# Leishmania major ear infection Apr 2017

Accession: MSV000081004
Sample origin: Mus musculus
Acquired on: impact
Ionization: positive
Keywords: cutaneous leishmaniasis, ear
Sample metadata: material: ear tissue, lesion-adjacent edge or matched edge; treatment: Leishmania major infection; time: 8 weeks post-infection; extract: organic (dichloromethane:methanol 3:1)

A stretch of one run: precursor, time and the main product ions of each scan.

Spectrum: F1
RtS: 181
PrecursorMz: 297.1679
masses: [86.103, 93.077, 95.092, 102.098, 104.113, 112.997, 125.004, 131.007, 136.936, 140.988, 145.089, 154.948, 158.195, 172.958, 184.078, 186.229, 188.925, 190.968, 198.974, 199.942, 201.008, 216.984]
heights: [100, 22, 36, 50, 77, 55, 32, 33, 33, 20, 20, 33, 32, 35, 43, 31, 24, 68, 27, 26, 35, 47]

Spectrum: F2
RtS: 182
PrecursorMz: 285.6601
masses: [86.105, 98.988, 104.114, 112.997, 118.926, 125.004, 131.005, 136.938, 149.017, 154.946, 159.004, 162.949, 172.955, 180.962, 184.075, 190.967, 198.978, 210.972, 213.968, 216.981, 228.985, 250.256]
heights: [53, 12, 89, 19, 42, 59, 12, 70, 27, 46, 14, 12, 91, 47, 100, 77, 33, 41, 13, 47, 14, 13]

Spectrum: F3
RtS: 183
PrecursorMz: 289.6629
masses: [81.078, 86.104, 95.092, 98.991, 104.113, 118.926, 125.006, 131.007, 136.937, 149.015, 154.945, 172.956, 173.926, 180.962, 184.078, 186.935, 190.966, 198.971, 199.942, 201.934, 210.976, 240.103]
heights: [12, 56, 11, 14, 100, 26, 35, 13, 37, 12, 47, 45, 11, 32, 78, 14, 40, 25, 11, 12, 16, 13]

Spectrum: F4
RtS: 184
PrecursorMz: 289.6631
masses: [86.104, 95.093, 102.099, 104.112, 125.004, 131.005, 136.937, 139.038, 140.990, 142.004, 154.947, 172.955, 180.965, 184.077, 190.942, 190.967, 199.943, 213.942, 216.985, 240.098, 256.031, 271.987]
heights: [85, 17, 45, 100, 83, 23, 27, 18, 18, 20, 70, 71, 18, 83, 17, 32, 56, 22, 27, 17, 21, 22]

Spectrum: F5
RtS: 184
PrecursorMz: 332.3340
masses: [86.106, 91.061, 92.065, 95.093, 141.993, 154.934, 184.075, 189.932, 190.968, 192.963, 197.988, 199.096, 199.948, 200.948, 216.979, 233.931, 240.272, 241.271, 256.896, 283.035, 330.338, 332.333]
heights: [1, 100, 6, 2, 2, 1, 2, 2, 2, 2, 2, 1, 1, 1, 1, 1, 25, 2, 1, 1, 1, 29]

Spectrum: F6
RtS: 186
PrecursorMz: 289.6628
masses: [81.080, 86.104, 91.061, 98.992, 102.098, 104.114, 112.996, 125.007, 131.006, 136.935, 154.946, 172.955, 180.961, 184.079, 190.929, 190.966, 198.970, 216.974, 228.979, 237.991, 240.102, 246.999]
heights: [20, 50, 15, 14, 32, 51, 25, 40, 15, 41, 42, 51, 20, 100, 16, 46, 17, 16, 17, 15, 15, 17]

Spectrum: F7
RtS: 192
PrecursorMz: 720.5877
masses: [86.103, 98.992, 104.113, 125.006, 126.007, 143.017, 154.947, 184.078, 185.081, 720.588]
heights: [23, 2, 3, 19, 1, 2, 1, 100, 5, 4]

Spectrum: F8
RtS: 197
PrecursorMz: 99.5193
masses: [74.943, 77.023, 82.074, 83.094, 87.012, 88.013, 89.010, 97.019, 97.038, 97.072, 98.016]
heights: [26, 20, 26, 11, 30, 44, 20, 100, 29, 23, 47]

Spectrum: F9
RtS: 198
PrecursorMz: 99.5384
masses: [74.945, 79.006, 88.013, 92.956, 97.016, 97.035, 98.009]
heights: [20, 13, 47, 10, 100, 14, 9]

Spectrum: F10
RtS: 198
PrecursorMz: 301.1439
masses: [81.077, 86.103, 104.111, 112.998, 125.007, 126.008, 136.938, 149.017, 154.948, 172.956, 184.077, 190.965, 213.967, 217.959, 228.978, 240.106, 249.945, 253.078, 291.176, 291.701, 299.357, 301.140]
heights: [14, 43, 18, 14, 26, 14, 100, 21, 84, 84, 94, 48, 16, 11, 13, 13, 15, 15, 12, 13, 25, 18]

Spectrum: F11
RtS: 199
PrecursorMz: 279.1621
masses: [86.101, 104.115, 105.076, 118.925, 121.042, 122.037, 136.939, 149.029, 150.032, 154.945, 156.896, 166.068, 172.956, 174.905, 180.963, 184.078, 190.967, 190.998, 198.975, 210.927, 216.983, 228.982]
heights: [5, 16, 5, 5, 21, 5, 27, 100, 10, 28, 4, 5, 16, 5, 6, 11, 10, 4, 6, 7, 5, 8]

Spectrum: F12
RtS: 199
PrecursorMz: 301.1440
masses: [86.104, 95.094, 104.113, 118.925, 123.090, 136.936, 149.016, 154.946, 167.048, 172.959, 178.981, 182.947, 183.124, 184.078, 190.919, 190.967, 198.970, 199.978, 210.973, 216.979, 229.989, 301.144]
heights: [64, 13, 38, 14, 15, 84, 15, 69, 14, 66, 14, 13, 14, 100, 13, 82, 24, 19, 21, 13, 14, 22]

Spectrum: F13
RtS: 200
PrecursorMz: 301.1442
masses: [86.074, 86.104, 118.926, 125.007, 131.010, 133.076, 133.101, 136.910, 136.937, 142.987, 144.943, 154.947, 163.023, 165.976, 172.958, 174.958, 184.078, 190.968, 192.037, 266.972, 271.083, 299.352]
heights: [19, 23, 66, 52, 20, 16, 25, 19, 55, 19, 17, 83, 22, 19, 100, 22, 57, 71, 18, 21, 17, 21]

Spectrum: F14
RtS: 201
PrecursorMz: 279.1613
masses: [81.079, 86.102, 93.076, 104.115, 116.998, 118.927, 121.035, 125.006, 136.937, 149.029, 154.925, 154.945, 171.024, 172.958, 174.907, 184.075, 190.966, 203.945, 205.091, 210.924, 216.986, 220.119]
heights: [13, 12, 8, 9, 8, 11, 30, 7, 45, 100, 12, 24, 7, 24, 8, 25, 49, 12, 8, 13, 13, 8]

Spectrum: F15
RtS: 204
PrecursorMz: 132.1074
masses: [86.105, 88.013, 97.013, 98.015, 99.009, 102.961, 106.020, 108.964, 118.971, 132.108]
heights: [100, 9, 12, 23, 12, 17, 20, 9, 9, 11]

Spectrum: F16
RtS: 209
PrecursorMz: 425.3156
masses: [81.074, 86.105, 104.111, 118.929, 125.006, 136.937, 154.946, 162.949, 172.956, 180.960, 184.078, 190.964, 198.973, 213.083, 216.980, 217.075, 264.275, 338.240, 343.195, 384.247, 416.308, 425.311]
heights: [13, 32, 27, 27, 18, 36, 28, 13, 25, 47, 29, 31, 100, 13, 88, 14, 18, 15, 15, 17, 15, 49]

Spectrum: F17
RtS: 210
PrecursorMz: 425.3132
masses: [81.078, 86.103, 109.105, 124.090, 125.004, 136.936, 139.038, 154.945, 162.952, 165.070, 169.036, 172.955, 180.961, 184.082, 190.966, 198.971, 201.048, 210.968, 216.984, 264.273, 331.225, 416.300]
heights: [23, 77, 18, 17, 40, 54, 33, 100, 64, 18, 19, 32, 83, 25, 67, 79, 18, 25, 64, 53, 18, 27]

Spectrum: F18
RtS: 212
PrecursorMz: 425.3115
masses: [86.103, 98.990, 104.114, 118.927, 136.937, 139.039, 143.002, 154.946, 162.951, 172.955, 180.959, 184.075, 189.046, 190.967, 198.972, 216.981, 264.270, 355.225, 416.315, 420.322, 421.324, 425.310]
heights: [68, 18, 56, 20, 51, 18, 20, 63, 42, 79, 24, 31, 17, 46, 73, 100, 43, 21, 25, 19, 18, 30]

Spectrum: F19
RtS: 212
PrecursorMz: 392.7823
masses: [86.104, 87.107, 95.093, 98.989, 104.114, 136.939, 143.018, 154.947, 162.949, 172.961, 178.163, 184.077, 189.051, 190.968, 198.970, 204.978, 215.997, 216.984, 313.210, 331.218, 337.213, 362.264]
heights: [86, 26, 18, 32, 67, 26, 20, 100, 33, 33, 19, 36, 36, 49, 54, 22, 22, 60, 29, 44, 31, 27]

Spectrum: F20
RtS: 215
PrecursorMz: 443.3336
masses: [82.075, 86.101, 105.115, 109.080, 125.067, 130.001, 154.946, 161.020, 172.960, 180.964, 184.078, 187.041, 190.959, 198.971, 203.117, 224.077, 280.038, 324.984, 394.987, 399.302, 441.321, 443.335]
heights: [11, 14, 3, 3, 3, 4, 15, 5, 11, 8, 9, 4, 8, 6, 4, 4, 5, 4, 4, 4, 5, 100]

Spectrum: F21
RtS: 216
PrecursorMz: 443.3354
masses: [74.982, 86.103, 95.094, 98.992, 121.107, 128.994, 136.940, 154.947, 162.945, 172.965, 173.969, 184.076, 190.968, 198.967, 199.973, 216.987, 281.004, 308.923, 309.029, 326.906, 343.195, 443.333]
heights: [3, 18, 3, 5, 3, 4, 5, 20, 3, 5, 5, 4, 7, 5, 4, 6, 3, 4, 4, 4, 5, 100]

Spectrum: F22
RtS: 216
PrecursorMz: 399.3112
masses: [83.090, 86.104, 89.069, 118.926, 125.007, 131.007, 147.004, 172.958, 184.078, 190.965, 193.043, 198.969, 240.095, 264.277, 313.214, 327.188, 331.216, 337.214, 339.233, 341.250, 379.786, 399.310]
heights: [6, 21, 5, 5, 9, 6, 6, 8, 17, 6, 7, 11, 5, 7, 14, 7, 31, 9, 8, 6, 7, 100]

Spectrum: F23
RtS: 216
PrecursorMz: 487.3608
masses: [81.078, 105.071, 121.109, 137.001, 172.956, 184.075, 187.038, 190.962, 192.190, 232.941, 233.193, 257.883, 265.977, 313.276, 318.859, 322.320, 330.966, 354.054, 400.350, 401.170, 435.821, 487.364]
heights: [4, 4, 5, 5, 12, 10, 6, 6, 4, 5, 5, 6, 5, 7, 8, 5, 6, 6, 5, 5, 4, 100]

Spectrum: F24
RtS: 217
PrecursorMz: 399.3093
masses: [86.105, 104.109, 125.007, 133.999, 136.940, 137.060, 152.010, 154.945, 172.957, 184.077, 187.032, 190.965, 192.964, 198.973, 216.977, 236.998, 267.106, 283.901, 328.856, 331.223, 339.220, 399.309]
heights: [26, 8, 18, 8, 20, 7, 9, 10, 21, 16, 7, 10, 10, 7, 13, 8, 8, 8, 7, 33, 9, 100]

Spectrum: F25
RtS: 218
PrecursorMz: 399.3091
masses: [86.104, 98.991, 104.111, 110.114, 110.980, 111.012, 125.004, 129.022, 136.937, 172.957, 180.962, 182.953, 184.078, 190.967, 198.974, 228.980, 229.082, 313.202, 314.211, 331.219, 339.217, 399.309]
heights: [46, 12, 23, 11, 10, 10, 17, 17, 12, 10, 19, 10, 12, 20, 21, 10, 12, 21, 9, 22, 10, 100]

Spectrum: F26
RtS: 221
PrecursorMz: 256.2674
masses: [78.936, 84.969, 88.083, 92.956, 95.091, 102.096, 117.074, 138.972, 144.145, 172.960, 173.132, 176.936, 183.910, 188.981, 204.949, 215.908, 228.231, 241.915, 252.914, 252.951, 253.949, 256.264]
heights: [11, 7, 24, 17, 8, 32, 6, 9, 10, 9, 10, 5, 8, 10, 8, 12, 11, 9, 6, 22, 9, 100]

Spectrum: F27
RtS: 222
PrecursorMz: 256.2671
masses: [76.940, 83.055, 88.067, 88.083, 91.063, 93.037, 97.108, 121.104, 129.002, 130.131, 139.927, 161.144, 172.957, 189.141, 190.017, 193.908, 201.116, 212.926, 219.206, 228.894, 253.961, 256.268]
heights: [8, 8, 13, 20, 10, 12, 8, 8, 10, 10, 8, 9, 15, 12, 11, 11, 9, 11, 9, 13, 9, 100]

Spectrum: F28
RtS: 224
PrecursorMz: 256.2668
masses: [84.081, 88.080, 102.098, 109.107, 111.087, 117.962, 120.987, 144.139, 147.061, 156.097, 160.987, 167.996, 168.931, 169.988, 172.947, 192.883, 199.148, 203.937, 208.886, 211.935, 252.949, 256.267]
heights: [17, 10, 14, 10, 14, 10, 13, 11, 11, 12, 13, 20, 10, 13, 11, 13, 12, 13, 11, 11, 13, 100]

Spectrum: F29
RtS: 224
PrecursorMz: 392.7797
masses: [84.096, 86.105, 96.993, 98.989, 104.113, 114.002, 125.007, 136.936, 139.034, 154.946, 162.948, 172.957, 180.957, 184.077, 190.966, 198.969, 206.122, 216.980, 331.215, 337.211, 339.225, 343.183]
heights: [12, 100, 12, 18, 30, 15, 28, 38, 16, 30, 14, 42, 23, 34, 23, 25, 13, 35, 45, 14, 25, 18]

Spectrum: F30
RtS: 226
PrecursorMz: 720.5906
masses: [86.103, 98.991, 104.113, 125.005, 184.078, 185.080, 720.592]
heights: [30, 1, 2, 20, 100, 5, 3]

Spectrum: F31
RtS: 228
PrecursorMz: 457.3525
masses: [81.079, 93.072, 98.984, 121.110, 125.007, 128.991, 136.938, 154.946, 172.956, 184.064, 184.098, 186.077, 190.967, 195.072, 196.959, 228.984, 243.081, 293.960, 314.172, 329.257, 343.913, 425.324]
heights: [50, 54, 61, 68, 100, 52, 59, 82, 86, 52, 62, 61, 98, 52, 57, 52, 54, 77, 64, 54, 66, 59]

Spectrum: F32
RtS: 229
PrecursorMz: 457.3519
masses: [82.987, 88.044, 98.990, 105.053, 119.094, 128.074, 135.089, 145.005, 154.947, 155.020, 165.006, 172.955, 190.967, 207.030, 226.095, 230.937, 294.685, 303.067, 306.885, 323.899, 339.217, 457.354]
heights: [6, 11, 8, 6, 6, 6, 7, 8, 17, 7, 7, 6, 16, 6, 8, 7, 6, 8, 6, 6, 8, 100]

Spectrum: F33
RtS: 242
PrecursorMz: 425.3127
masses: [79.061, 82.071, 86.104, 104.112, 113.005, 118.922, 131.005, 136.940, 154.947, 162.955, 172.955, 180.962, 184.078, 190.966, 198.971, 216.982, 240.032, 258.040, 264.273, 343.192, 416.314, 425.316]
heights: [32, 26, 100, 21, 27, 28, 31, 31, 53, 43, 57, 84, 39, 32, 69, 60, 21, 28, 84, 22, 26, 40]

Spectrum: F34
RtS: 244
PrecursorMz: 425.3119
masses: [86.103, 93.076, 104.115, 118.926, 125.006, 136.937, 143.020, 154.949, 162.953, 172.954, 180.960, 184.080, 190.969, 198.971, 216.983, 234.987, 243.306, 264.270, 265.278, 331.220, 416.816, 425.311]
heights: [93, 23, 21, 56, 25, 65, 24, 77, 47, 52, 82, 56, 100, 99, 97, 28, 19, 32, 27, 84, 20, 37]

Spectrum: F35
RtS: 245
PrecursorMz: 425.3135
masses: [79.060, 86.106, 91.057, 118.926, 125.007, 136.939, 154.948, 162.950, 174.974, 180.961, 184.079, 190.968, 198.973, 216.982, 234.998, 258.038, 264.274, 313.222, 331.219, 416.301, 416.816, 425.312]
heights: [34, 100, 23, 27, 38, 49, 56, 29, 23, 21, 66, 60, 96, 92, 25, 29, 42, 21, 62, 38, 36, 40]

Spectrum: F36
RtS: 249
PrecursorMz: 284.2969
masses: [79.062, 82.077, 85.091, 88.083, 92.957, 103.871, 110.113, 116.113, 129.990, 154.951, 155.131, 172.925, 188.868, 191.190, 192.881, 203.869, 209.190, 212.210, 213.875, 215.063, 229.236, 284.297]
heights: [17, 12, 12, 10, 14, 12, 9, 14, 9, 10, 10, 8, 11, 9, 10, 9, 8, 9, 9, 9, 8, 100]

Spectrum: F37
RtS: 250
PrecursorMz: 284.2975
masses: [82.074, 83.086, 96.096, 97.074, 100.084, 102.935, 102.950, 130.130, 132.968, 136.935, 136.965, 174.991, 242.293, 251.914, 268.294, 281.911, 284.299]
heights: [7, 11, 8, 15, 9, 18, 9, 8, 12, 7, 9, 8, 8, 10, 9, 6, 100]

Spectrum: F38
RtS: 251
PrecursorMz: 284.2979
masses: [74.944, 81.076, 88.080, 94.951, 97.109, 102.096, 107.094, 121.101, 134.947, 136.931, 141.965, 156.998, 167.059, 184.927, 190.966, 192.878, 204.937, 221.073, 228.135, 247.120, 263.902, 284.298]
heights: [9, 9, 8, 8, 8, 14, 9, 8, 8, 7, 9, 7, 8, 8, 11, 8, 8, 7, 11, 8, 7, 100]

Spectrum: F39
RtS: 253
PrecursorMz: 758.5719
masses: [86.104, 87.108, 98.991, 104.114, 125.005, 184.078, 185.080]
heights: [20, 2, 1, 2, 21, 100, 5]

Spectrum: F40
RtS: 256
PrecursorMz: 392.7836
masses: [86.104, 87.105, 100.997, 104.114, 107.088, 125.007, 136.937, 154.945, 162.955, 165.011, 172.956, 180.963, 190.966, 198.969, 216.981, 217.982, 258.039, 265.265, 313.204, 331.221, 337.195, 363.766]
heights: [100, 21, 16, 90, 18, 23, 61, 36, 16, 18, 31, 28, 73, 38, 61, 16, 20, 16, 21, 18, 19, 18]

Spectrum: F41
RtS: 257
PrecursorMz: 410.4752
masses: [86.104, 98.990, 104.113, 125.005, 131.004, 136.940, 140.991, 142.060, 169.005, 172.916, 174.994, 180.959, 181.021, 184.076, 190.967, 211.067, 216.980, 242.094, 313.211, 321.213, 339.228, 410.474]
heights: [18, 8, 11, 6, 5, 11, 6, 4, 5, 5, 6, 6, 4, 5, 15, 6, 8, 5, 10, 6, 27, 100]

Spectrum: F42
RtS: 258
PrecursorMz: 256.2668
masses: [81.076, 84.088, 84.964, 95.094, 96.947, 111.123, 119.088, 131.011, 143.047, 156.065, 170.003, 203.942, 204.881, 206.973, 210.926, 215.915, 228.934, 238.253, 251.972, 252.916, 252.947, 256.267]
heights: [9, 27, 6, 13, 7, 5, 4, 7, 9, 8, 7, 6, 5, 5, 4, 7, 5, 5, 5, 5, 14, 100]

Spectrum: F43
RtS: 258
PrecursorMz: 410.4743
masses: [85.110, 86.105, 104.114, 110.998, 113.005, 125.008, 131.005, 154.947, 158.201, 161.017, 167.035, 171.008, 172.029, 172.957, 180.963, 181.029, 216.985, 313.211, 331.217, 339.223, 392.775, 410.475]
heights: [8, 27, 11, 6, 8, 13, 15, 10, 7, 7, 6, 6, 6, 6, 19, 6, 20, 7, 8, 21, 11, 100]

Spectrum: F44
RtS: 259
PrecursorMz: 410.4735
masses: [95.057, 98.992, 104.111, 125.005, 136.940, 166.026, 172.958, 174.999, 180.960, 184.073, 189.048, 198.963, 209.098, 216.980, 228.974, 331.216, 332.225, 337.206, 339.227, 358.242, 368.236, 410.475]
heights: [6, 15, 11, 12, 10, 8, 14, 9, 8, 9, 10, 8, 7, 8, 7, 12, 9, 31, 17, 7, 7, 100]

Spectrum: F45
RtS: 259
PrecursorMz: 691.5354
masses: [86.103, 87.089, 87.106, 95.093, 98.991, 104.114, 125.005, 126.007, 143.017, 166.065, 184.077, 185.080, 216.981, 251.086, 264.272, 265.224, 584.873]
heights: [30, 1, 4, 2, 2, 2, 29, 1, 2, 1, 100, 8, 1, 1, 2, 1, 1]

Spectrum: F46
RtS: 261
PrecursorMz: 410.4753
masses: [81.083, 83.094, 86.103, 125.006, 147.005, 154.947, 162.950, 163.016, 180.958, 184.078, 189.014, 190.969, 198.974, 246.956, 258.123, 264.270, 313.205, 331.177, 337.198, 339.218, 341.234, 410.476]
heights: [17, 19, 73, 36, 31, 17, 16, 15, 23, 17, 19, 15, 18, 15, 16, 19, 17, 22, 16, 35, 23, 100]

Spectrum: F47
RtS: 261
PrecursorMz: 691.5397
masses: [86.104, 95.094, 98.991, 104.111, 125.005, 184.077, 185.079, 691.546]
heights: [23, 1, 3, 3, 17, 100, 3, 3]

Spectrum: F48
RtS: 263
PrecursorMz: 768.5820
masses: [86.104, 87.107, 98.991, 104.114, 125.006, 143.017, 146.987, 184.078, 185.081, 186.084, 563.548, 627.529, 709.505]
heights: [23, 1, 2, 2, 18, 2, 2, 100, 6, 1, 1, 1, 1]

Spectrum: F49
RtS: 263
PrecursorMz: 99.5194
masses: [74.946, 76.938, 88.012, 88.032, 89.009, 92.951, 93.968, 94.948, 97.017, 97.034, 98.015]
heights: [32, 17, 15, 22, 17, 16, 35, 11, 100, 43, 27]

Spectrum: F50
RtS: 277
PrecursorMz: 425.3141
masses: [86.104, 102.933, 104.114, 125.005, 135.134, 136.939, 153.029, 162.956, 172.958, 174.998, 180.961, 184.076, 190.965, 198.974, 216.982, 264.271, 319.197, 343.196, 359.393, 362.217, 416.310, 416.813]
heights: [100, 22, 24, 20, 17, 49, 19, 24, 25, 35, 38, 40, 18, 51, 64, 37, 18, 17, 17, 19, 34, 24]

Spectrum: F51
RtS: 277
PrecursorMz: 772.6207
masses: [83.093, 86.104, 87.106, 93.077, 98.991, 104.113, 125.005, 184.078, 185.081, 772.621]
heights: [1, 22, 1, 1, 2, 2, 16, 100, 5, 2]

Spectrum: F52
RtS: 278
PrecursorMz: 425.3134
masses: [81.076, 82.076, 86.103, 104.111, 118.927, 125.009, 136.937, 154.948, 162.953, 172.954, 180.964, 184.075, 190.966, 198.974, 216.982, 253.143, 258.038, 258.059, 264.271, 276.056, 306.197, 337.221]
heights: [11, 12, 30, 12, 12, 20, 10, 34, 26, 31, 30, 17, 19, 76, 100, 16, 15, 14, 34, 10, 17, 12]

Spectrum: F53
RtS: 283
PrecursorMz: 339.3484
masses: [79.063, 81.078, 83.055, 83.092, 85.108, 86.066, 93.077, 95.094, 97.066, 97.107, 109.110, 114.128, 121.103, 123.124, 125.102, 135.124, 142.123, 153.133, 195.180, 282.292, 296.297, 322.326]
heights: [67, 66, 30, 88, 41, 69, 100, 67, 24, 53, 62, 24, 18, 21, 21, 38, 25, 23, 40, 21, 24, 27]

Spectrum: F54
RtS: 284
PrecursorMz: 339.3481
masses: [79.063, 81.075, 83.093, 85.095, 86.068, 93.078, 95.093, 96.090, 97.075, 97.108, 100.084, 107.091, 109.108, 121.109, 125.102, 128.113, 149.140, 177.168, 235.246, 303.309, 321.315, 339.347]
heights: [59, 24, 100, 18, 29, 60, 51, 24, 23, 25, 22, 22, 28, 23, 25, 39, 18, 22, 19, 24, 42, 75]

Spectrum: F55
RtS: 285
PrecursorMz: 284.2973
masses: [83.093, 84.088, 84.958, 88.083, 91.060, 92.954, 110.967, 115.970, 124.050, 136.936, 172.950, 203.044, 216.893, 222.908, 228.900, 248.242, 251.912, 257.093, 265.256, 266.283, 284.297]
heights: [11, 22, 9, 9, 7, 6, 7, 8, 9, 8, 5, 9, 7, 8, 16, 10, 4, 5, 5, 3, 100]

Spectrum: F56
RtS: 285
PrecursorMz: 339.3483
masses: [79.062, 81.078, 83.095, 93.075, 94.078, 95.093, 97.070, 97.108, 100.082, 105.075, 107.092, 121.108, 123.123, 125.104, 139.118, 149.140, 163.148, 170.156, 181.159, 233.235, 268.268, 303.303]
heights: [19, 100, 48, 27, 22, 69, 26, 49, 44, 18, 44, 44, 17, 35, 16, 16, 16, 20, 21, 20, 18, 23]

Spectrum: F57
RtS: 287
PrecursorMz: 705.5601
masses: [86.104, 87.108, 95.089, 98.992, 104.113, 125.005, 184.078, 185.081, 250.253]
heights: [25, 1, 1, 1, 3, 21, 100, 8, 2]

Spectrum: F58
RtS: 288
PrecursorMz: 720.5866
masses: [86.104, 87.107, 98.990, 104.114, 125.006, 184.078, 185.081]
heights: [28, 1, 1, 3, 22, 100, 6]

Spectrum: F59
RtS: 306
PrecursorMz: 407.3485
masses: [82.073, 86.104, 87.109, 96.085, 98.991, 104.115, 121.099, 125.006, 127.006, 127.054, 131.012, 154.948, 184.078, 185.078, 186.081, 206.052, 209.069, 225.998, 264.272, 265.279, 288.006, 342.999]
heights: [8, 53, 5, 9, 16, 10, 4, 40, 4, 5, 7, 4, 100, 16, 5, 4, 4, 4, 59, 17, 6, 4]

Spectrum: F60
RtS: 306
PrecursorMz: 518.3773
masses: [81.078, 86.102, 95.091, 98.995, 107.093, 109.108, 123.104, 147.119, 173.041, 216.977, 229.101, 247.162, 249.070, 250.073, 305.132, 306.132, 361.193, 362.200, 417.255, 418.261, 473.321, 474.323]
heights: [10, 12, 6, 6, 5, 8, 5, 11, 17, 15, 6, 6, 72, 12, 45, 8, 100, 20, 29, 13, 13, 6]

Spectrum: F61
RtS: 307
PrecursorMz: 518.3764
masses: [95.091, 133.031, 147.123, 148.122, 155.076, 173.039, 230.054, 249.071, 250.075, 305.133, 306.134, 311.015, 332.324, 333.352, 361.147, 361.195, 362.203, 417.217, 417.258, 418.258, 473.320, 474.321]
heights: [4, 4, 9, 4, 5, 13, 4, 100, 13, 47, 5, 5, 4, 6, 4, 48, 11, 6, 30, 12, 9, 7]

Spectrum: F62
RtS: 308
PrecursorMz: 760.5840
masses: [86.103, 87.108, 95.093, 104.114, 125.005, 184.078, 185.081, 760.589]
heights: [21, 1, 1, 2, 19, 100, 6, 1]

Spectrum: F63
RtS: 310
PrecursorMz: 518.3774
masses: [91.062, 97.111, 105.075, 131.092, 143.037, 147.117, 179.917, 180.958, 198.983, 199.029, 249.070, 270.330, 305.133, 361.195, 362.200, 397.252, 417.253, 418.252, 431.871, 459.384, 473.321, 515.340]
heights: [12, 6, 9, 6, 7, 9, 7, 7, 8, 8, 93, 7, 66, 100, 16, 7, 23, 8, 10, 8, 11, 6]
